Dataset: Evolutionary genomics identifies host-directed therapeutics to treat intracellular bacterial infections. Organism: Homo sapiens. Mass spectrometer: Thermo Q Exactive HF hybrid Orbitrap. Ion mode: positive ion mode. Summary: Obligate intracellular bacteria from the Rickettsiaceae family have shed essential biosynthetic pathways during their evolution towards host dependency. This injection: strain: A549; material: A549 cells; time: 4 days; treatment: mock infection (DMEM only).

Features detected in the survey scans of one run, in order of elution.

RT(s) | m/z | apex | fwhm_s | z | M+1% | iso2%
367 | 776.580 | 1.1e6 | 6 | - | - | -
367 | 810.637 | 8.6e6 | 5 | 1 | 68 | -
367 | 772.704 | 7.0e6 | 7 | - | - | -
367 | 772.688 | 5.4e6 | 6 | 1 | 47 | -
367 | 776.634 | 3.6e6 | 6 | - | - | -
367 | 830.675 | 3.0e6 | 6 | - | - | -
367 | 1571.244 | 2.8e6 | 9 | - | - | -
367 | 821.587 | 2.4e6 | 4 | - | - | -
367 | 771.387 | 2.2e6 | 5 | - | - | -
367 | 1530.214 | 2.1e6 | 6 | - | - | -
368 | 301.794 | 1.0e7 | 3 | - | - | -
368 | 1447.093 | 3.1e6 | 5 | - | - | -
368 | 1502.172 | 2.8e6 | 11 | 1 | 37 | -
368 | 914.664 | 2.1e6 | 5 | - | - | -
368 | 719.577 | 1.5e6 | 10 | - | - | -
368 | 745.435 | 1.1e6 | 2 | - | - | -
368 | 773.840 | 2.1e6 | 5 | - | - | -
368 | 809.624 | 1.9e6 | 7 | - | - | -
368 | 724.526 | 1.9e6 | 5 | - | - | -
368 | 1512.167 | 1.1e6 | 4 | - | - | -
369 | 1585.234 | 7.1e6 | 5 | - | - | -
369 | 1506.212 | 2.4e6 | 4 | 1 | 98 | -
369 | 480.308 | 2.3e6 | 5 | - | - | -
369 | 834.597 | 1.2e6 | 4 | - | - | -
369 | 701.475 | 9.6e5 | 3 | - | - | -
369 | 1448.143 | 9.7e6 | 5 | 1 | 91 | 50
369 | 1558.207 | 6.3e6 | 11 | 1 | 89 | -
369 | 1434.093 | 2.7e6 | 5 | - | - | -
369 | 870.669 | 1.3e6 | 3 | - | - | -
369 | 1442.096 | 1.3e6 | 2 | - | - | -
369 | 658.540 | 7.3e6 | 4 | 1 | 55 | 13
369 | 1501.172 | 4.4e6 | 12 | - | - | -
369 | 339.289 | 2.7e6 | 5 | - | - | -
369 | 888.648 | 2.0e6 | 6 | 1 | 59 | -
369 | 803.663 | 2.0e6 | 5 | - | - | -
369 | 862.632 | 1.5e6 | 5 | - | - | -
369 | 772.247 | 1.0e6 | 2 | - | - | -
369 | 591.534 | 8.6e5 | 2 | - | - | -
370 | 561.524 | 6.9e6 | 6 | 1 | 36 | 14
370 | 702.884 | 1.1e6 | 3 | - | - | -
370 | 436.254 | 1.1e6 | 4 | - | - | -
370 | 725.529 | 9.1e5 | 4 | - | - | -
370 | 1435.092 | 1.6e6 | 4 | - | - | -
370 | 364.261 | 1.4e6 | 5 | - | - | -
370 | 1582.210 | 1.4e6 | 6 | - | - | -
371 | 462.298 | 2.7e6 | 6 | - | - | -
371 | 1548.157 | 1.2e6 | 5 | - | - | -
371 | 1564.167 | 7.3e6 | 4 | 1 | 100 | 66
371 | 1446.088 | 2.8e6 | 4 | - | - | -
371 | 1483.120 | 2.5e6 | 4 | 1 | 107 | 70
371 | 1487.176 | 1.9e6 | 5 | 1 | 64 | -
371 | 874.668 | 1.2e6 | 3 | - | - | -
371 | 735.573 | 1.2e6 | 7 | - | - | -
372 | 846.637 | 8.8e6 | 5 | 1 | 61 | -
372 | 1430.094 | 6.7e6 | 5 | 1 | 95 | 43
372 | 611.540 | 4.7e6 | 5 | 1 | 35 | -
372 | 1508.209 | 4.5e6 | 4 | 1 | 80 | 41
372 | 741.562 | 4.2e6 | 7 | - | - | -
372 | 1522.120 | 3.9e6 | 5 | 1 | 98 | -
372 | 780.582 | 3.8e6 | 6 | - | - | -
372 | 1472.106 | 3.6e6 | 6 | - | - | -
372 | 854.683 | 1.6e6 | 4 | - | - | -
372 | 1590.185 | 1.5e6 | 5 | - | - | -
372 | 361.273 | 1.3e6 | 3 | - | - | -
372 | 502.293 | 9.6e5 | 4 | - | - | -
372 | 1464.135 | 7.4e6 | 4 | 1 | 87 | 57
372 | 678.544 | 3.3e6 | 5 | 1 | 48 | -
372 | 301.797 | 5.5e6 | 3 | - | - | -
372 | 1574.209 | 4.2e6 | 3 | 1 | 106 | -
372 | 1537.215 | 3.0e6 | 3 | 1 | 52 | -
372 | 1512.177 | 1.5e6 | 3 | 1 | 116 | -
372 | 1530.122 | 1.4e6 | 4 | 1 | 109 | -
372 | 1549.163 | 1.3e6 | 3 | - | - | -
373 | 1534.217 | 1.0e7 | 5 | 1 | 90 | 48
373 | 1480.110 | 1.0e7 | 4 | 1 | 87 | 48
373 | 740.559 | 9.5e6 | 8 | - | - | -
373 | 784.584 | 2.8e6 | 10 | - | - | -
373 | 767.579 | 1.9e6 | 5 | - | - | -
373 | 484.282 | 1.6e6 | 5 | - | - | -
373 | 774.543 | 1.4e6 | 5 | - | - | -
373 | 684.556 | 6.1e6 | 5 | 1 | 48 | -
373 | 782.569 | 5.6e6 | 5 | - | - | -
373 | 746.564 | 4.4e6 | 4 | - | - | -
374 | 892.671 | 1.4e6 | 4 | - | - | -
374 | 761.391 | 1.2e6 | 2 | - | - | -
374 | 821.623 | 1.0e7 | 5 | - | - | -
374 | 758.569 | 8.7e6 | 7 | 1 | 41 | -
374 | 772.582 | 6.3e6 | 2 | - | - | -
374 | 1532.163 | 3.7e6 | 3 | 1 | 108 | -
374 | 1527.189 | 3.2e6 | 7 | - | - | -
374 | 1520.182 | 2.9e6 | 9 | - | - | -
374 | 629.551 | 1.2e6 | 7 | - | - | -
374 | 1568.198 | 2.3e6 | 3 | - | - | -
374 | 587.540 | 1.9e6 | 6 | 1 | 41 | -
374 | 762.988 | 1.5e6 | 3 | - | - | -
374 | 914.665 | 1.5e6 | 2 | - | - | -
374 | 1467.148 | 1.2e6 | 4 | - | - | -
375 | 890.662 | 7.7e6 | 5 | 1 | 54 | -
375 | 550.628 | 3.6e6 | 5 | 1 | 52 | -
375 | 827.668 | 2.7e6 | 4 | - | - | -
375 | 1529.179 | 2.0e6 | 7 | - | - | -
375 | 804.590 | 2.7e6 | 3 | - | - | -
375 | 635.545 | 2.1e6 | 3 | - | - | -
375 | 798.591 | 1.3e6 | 2 | - | - | -
376 | 1492.165 | 9.5e6 | 5 | 1 | 64 | 33
376 | 1586.243 | 5.5e6 | 5 | - | - | -
376 | 563.539 | 1.0e6 | 4 | - | - | -
376 | 1546.210 | 5.2e6 | 5 | 1 | 98 | -
376 | 790.044 | 3.0e6 | 3 | - | - | -
376 | 1522.211 | 2.5e6 | 7 | - | - | -
376 | 788.268 | 2.4e6 | 3 | - | - | -
376 | 847.677 | 2.1e6 | 4 | - | - | -
376 | 1521.181 | 1.8e6 | 5 | - | - | -
377 | 790.005 | 2.9e6 | 5 | - | - | -
377 | 890.740 | 2.4e6 | 8 | - | - | -
377 | 301.787 | 8.4e6 | 3 | - | - | -
377 | 790.708 | 2.6e6 | 5 | - | - | -
377 | 394.063 | 1.6e6 | 5 | - | - | -
378 | 788.219 | 9.0e6 | 3 | 3 | 194 | -
378 | 849.656 | 4.7e6 | 5 | - | - | -
378 | 789.214 | 4.5e6 | 7 | 3 | 225 | -
378 | 394.050 | 1.6e6 | 6 | 2 | 75 | -
378 | 889.739 | 4.2e6 | 6 | - | - | -
378 | 782.468 | 2.7e6 | 5 | - | - | -
378 | 794.839 | 2.7e6 | 7 | - | - | -
378 | 394.300 | 1.8e6 | 5 | - | - | -
378 | 394.314 | 1.8e6 | 5 | - | - | -
379 | 789.706 | 9.8e6 | 7 | - | - | -
379 | 731.576 | 4.5e6 | 14 | - | - | -
379 | 1519.181 | 4.2e6 | 7 | - | - | -
379 | 780.592 | 3.1e6 | 3 | - | - | -
379 | 788.967 | 2.5e6 | 5 | - | - | -
379 | 875.722 | 3.3e6 | 8 | 1 | 78 | -
379 | 787.342 | 6.1e6 | 8 | - | - | -
379 | 789.873 | 5.6e6 | 8 | 1 | 45 | -
379 | 1523.219 | 2.4e6 | 7 | - | - | -
379 | 788.283 | 1.7e6 | 4 | - | - | -
379 | 820.594 | 1.5e6 | 3 | - | - | -
380 | 848.654 | 8.3e6 | 7 | - | - | -
380 | 1528.166 | 3.3e6 | 3 | 1 | 67 | -
381 | 810.599 | 7.5e6 | 9 | - | - | -
381 | 1587.252 | 6.9e6 | 5 | 1 | 42 | -
381 | 718.540 | 1.2e6 | 3 | - | - | -
381 | 846.671 | 4.6e6 | 9 | 1 | 55 | -
381 | 1549.232 | 4.5e6 | 9 | - | - | -
381 | 827.635 | 4.1e6 | 6 | - | - | -
381 | 815.953 | 1.3e6 | 6 | - | - | -
381 | 785.587 | 1.2e6 | 5 | - | - | -
382 | 846.613 | 3.7e6 | 7 | - | - | -
382 | 1574.249 | 3.2e6 | 7 | 1 | 83 | -
382 | 1554.185 | 2.2e6 | 4 | 1 | 92 | -
382 | 1567.159 | 1.9e6 | 4 | - | - | -
382 | 1510.121 | 1.3e6 | 3 | 1 | 115 | -
382 | 1498.120 | 3.8e6 | 4 | 1 | 110 | 66
382 | 1530.181 | 2.5e6 | 5 | - | - | -
382 | 857.676 | 1.7e6 | 4 | - | - | -
382 | 813.627 | 8.5e5 | 5 | - | - | -
382 | 549.488 | 2.8e6 | 4 | - | - | -
382 | 792.554 | 1.8e6 | 4 | - | - | -
382 | 858.673 | 1.7e6 | 5 | - | - | -
383 | 629.551 | 5.9e6 | 4 | 1 | 46 | -
383 | 1484.919 | 3.9e6 | 5 | 1 | 93 | 56
383 | 870.623 | 3.8e6 | 11 | 1 | 54 | -
383 | 852.648 | 3.1e6 | 9 | - | - | -
383 | 872.687 | 5.2e6 | 5 | - | - | -
383 | 766.576 | 4.9e6 | 7 | 1 | 52 | -
383 | 301.795 | 4.0e6 | 8 | - | - | -
383 | 1568.201 | 3.9e6 | 6 | 1 | 136 | 66
383 | 1531.185 | 2.9e6 | 4 | - | - | -
383 | 785.624 | 2.9e6 | 3 | - | - | -
383 | 856.690 | 2.0e6 | 4 | - | - | -
383 | 815.062 | 1.9e6 | 6 | 2 | 73 | -
383 | 1556.194 | 1.7e6 | 5 | - | - | -
383 | 871.691 | 1.6e6 | 3 | - | - | -
383 | 791.563 | 1.5e6 | 7 | - | - | -
383 | 745.594 | 1.5e6 | 9 | - | - | -
383 | 1491.120 | 1.4e6 | 3 | - | - | -
383 | 808.623 | 1.2e6 | 5 | - | - | -
384 | 804.591 | 1.0e7 | 5 | 1 | 57 | 17
384 | 634.540 | 8.1e6 | 5 | 1 | 46 | -
384 | 836.614 | 6.3e6 | 5 | 1 | 52 | -
384 | 819.595 | 6.3e6 | 13 | - | - | -
384 | 915.753 | 1.5e6 | 5 | 1 | 66 | -
384 | 794.604 | 1.4e6 | 6 | - | - | -
384 | 1155.973 | 1.2e6 | 2 | - | - | -
384 | 815.217 | 8.0e5 | 3 | - | - | -
384 | 874.694 | 7.8e5 | 5 | - | - | -
384 | 589.480 | 4.8e6 | 3 | 1 | 35 | -
384 | 853.650 | 1.5e6 | 6 | - | - | -
384 | 719.577 | 1.1e6 | 15 | - | - | -
384 | 830.675 | 7.3e5 | 2 | - | - | -
384 | 1490.120 | 1.6e6 | 3 | - | - | -
384 | 901.738 | 1.5e6 | 5 | - | - | -
384 | 611.646 | 1.4e6 | 4 | - | - | -
384 | 643.530 | 9.5e5 | 4 | - | - | -
385 | 661.560 | 9.7e6 | 6 | 1 | 26 | -
385 | 820.622 | 2.1e6 | 3 | 1 | 70 | -
385 | 890.663 | 7.7e6 | 7 | 1 | 75 | 20
385 | 810.637 | 5.0e6 | 11 | - | - | -
385 | 873.690 | 2.4e6 | 6 | - | - | -
